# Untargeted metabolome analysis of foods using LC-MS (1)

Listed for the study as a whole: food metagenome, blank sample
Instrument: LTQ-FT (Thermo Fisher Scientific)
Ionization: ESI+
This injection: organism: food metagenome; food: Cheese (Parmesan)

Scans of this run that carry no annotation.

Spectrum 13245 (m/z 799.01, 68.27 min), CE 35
732.44	38
742.93	59
745.24	36
763.94	37
765.01	35
774.06	42
777.44	55
781.30	100
782.45	40
785.18	77

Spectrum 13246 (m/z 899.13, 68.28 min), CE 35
805.41	75
810.66	86
835.38	85
845.63	62
864.54	66
867.77	62
876.10	78
881.29	97
883.07	100
884.79	65

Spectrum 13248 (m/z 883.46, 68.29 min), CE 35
360.15	86
361.24	37
523.51	72
524.39	72
741.13	31
768.29	82
769.23	100
850.23	37
857.54	54
863.95	44

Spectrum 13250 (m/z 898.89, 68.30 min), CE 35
810.50	100
811.62	37
861.84	41
864.71	46
865.62	37
869.33	37
874.96	34
878.92	39
881.25	61
883.09	37

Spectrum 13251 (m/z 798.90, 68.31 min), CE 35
405.89	50
742.36	30
771.50	41
779.01	38
779.84	49
781.33	66
783.31	42
785.14	100
788.22	100
790.54	31

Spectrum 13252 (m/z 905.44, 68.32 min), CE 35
518.38	4
545.45	3
661.50	7
762.53	19
763.44	4
790.46	5
808.54	100
809.57	15
861.58	3
877.68	10

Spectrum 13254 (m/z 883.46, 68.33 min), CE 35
360.27	59
361.32	54
523.56	34
524.30	39
768.47	60
769.32	100
857.71	35
864.86	24
867.13	24
873.02	30

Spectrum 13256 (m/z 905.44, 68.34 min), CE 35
545.41	5
644.52	4
660.97	4
661.68	5
762.55	24
767.64	4
790.27	5
808.50	100
809.61	16
877.79	7

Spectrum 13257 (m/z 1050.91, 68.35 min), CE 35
772.60	34
877.38	47
900.01	58
1003.51	49
1006.27	100
1008.71	76
1012.57	41
1016.10	57
1024.06	52
1038.59	58

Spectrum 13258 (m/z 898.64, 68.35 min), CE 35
759.82	38
810.58	100
811.58	36
816.26	41
864.74	40
869.67	79
872.75	34
874.94	95
881.07	96
884.80	42

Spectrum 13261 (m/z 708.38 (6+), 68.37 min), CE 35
761.71	37
776.15	24
781.59	53
795.58	100
801.46	43
802.07	33
976.58	50
1001.32	42
1957.06	30
1985.13	47

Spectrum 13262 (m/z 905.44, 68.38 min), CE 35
545.50	4
661.51	10
757.45	3
762.54	26
763.63	4
790.43	6
808.48	100
809.59	16
861.59	7
878.15	3

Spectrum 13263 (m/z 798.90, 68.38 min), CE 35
550.41	42
741.50	36
765.38	39
767.52	50
769.07	83
777.09	65
779.46	69
783.84	100
786.38	52
790.20	38

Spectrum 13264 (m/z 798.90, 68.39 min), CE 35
711.09	80
724.80	81
734.15	100
745.49	77
776.32	66
789.52	64

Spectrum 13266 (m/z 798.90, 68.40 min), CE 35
608.63	29
734.65	28
755.15	31
764.55	65
775.50	33
779.76	45
784.87	30
785.51	58
788.25	100

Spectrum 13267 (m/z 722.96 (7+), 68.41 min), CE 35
689.02	18
691.40	20
696.43	22
781.27	42
798.00	60
803.56	17
806.22	18
812.44	100
942.31	27
1984.69	21

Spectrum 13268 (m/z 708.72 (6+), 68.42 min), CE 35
692.29	34
761.58	46
781.56	73
795.92	100
798.21	28
801.26	37
801.99	60
976.89	39
1982.31	58
1986.17	29

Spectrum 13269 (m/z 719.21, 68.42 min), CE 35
406.02	20
643.90	27
675.76	21
694.08	25
703.66	31
705.53	14
707.17	79
708.04	39
709.27	100

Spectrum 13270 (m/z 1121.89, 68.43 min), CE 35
489.52	61
625.29	55
898.68	87
990.19	86
1008.28	69
1014.41	100
1028.53	56
1064.70	66
1089.81	45
1094.87	75

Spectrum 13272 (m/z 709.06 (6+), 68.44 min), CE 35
761.74	65
781.18	44
781.81	75
786.75	50
795.13	56
795.91	100
801.95	50
976.67	70
1991.99	46
1998.88	44

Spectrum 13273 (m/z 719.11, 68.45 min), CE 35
555.23	10
664.97	16
684.33	16
685.71	31
691.37	15
692.15	12
696.93	19
705.57	17
707.15	100
707.93	29

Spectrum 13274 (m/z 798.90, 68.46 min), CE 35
739.33	100
759.71	86
763.58	33
769.00	43
786.43	66
787.93	37

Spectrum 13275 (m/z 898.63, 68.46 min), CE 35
810.56	100
811.46	45
830.79	31
834.91	28
864.74	41
868.44	30
869.82	30
874.65	94
883.10	48
887.00	42

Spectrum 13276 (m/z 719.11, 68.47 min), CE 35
405.66	17
522.16	10
694.04	13
696.42	37
700.64	16
705.28	53
706.12	20
707.38	100
709.18	85
709.90	12

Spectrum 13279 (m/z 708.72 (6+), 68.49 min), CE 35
781.42	88
795.83	91
798.41	77
801.40	57
802.20	70
976.58	99
1968.77	75
1975.05	75
1997.62	59
1998.67	100

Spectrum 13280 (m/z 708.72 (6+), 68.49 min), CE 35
692.25	21
762.21	17
795.58	35
801.59	30
976.52	23
1913.13	28
1934.44	23
1950.65	75
1977.68	100
1979.06	49

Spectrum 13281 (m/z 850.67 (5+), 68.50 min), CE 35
829.91	21
941.64	23
976.53	59
1001.46	100
1903.43	23
1925.19	29
1946.80	28
1977.42	27
1979.83	21
1991.27	21

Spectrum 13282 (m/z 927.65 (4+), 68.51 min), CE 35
818.57	26
880.10	30
908.68	54
964.28	25
995.67	35
1027.37	32
1983.32	100
1984.78	66
1991.83	31
1999.67	47

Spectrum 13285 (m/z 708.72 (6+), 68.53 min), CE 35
692.24	32
761.59	30
764.31	35
781.48	71
795.62	100
801.65	57
976.47	45
1951.42	89
1959.14	48
1992.94	43

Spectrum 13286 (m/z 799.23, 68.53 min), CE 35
407.18	48
550.60	45
713.80	67
733.69	79
774.73	63
775.72	48
780.27	53
782.34	55
788.08	50
788.94	100
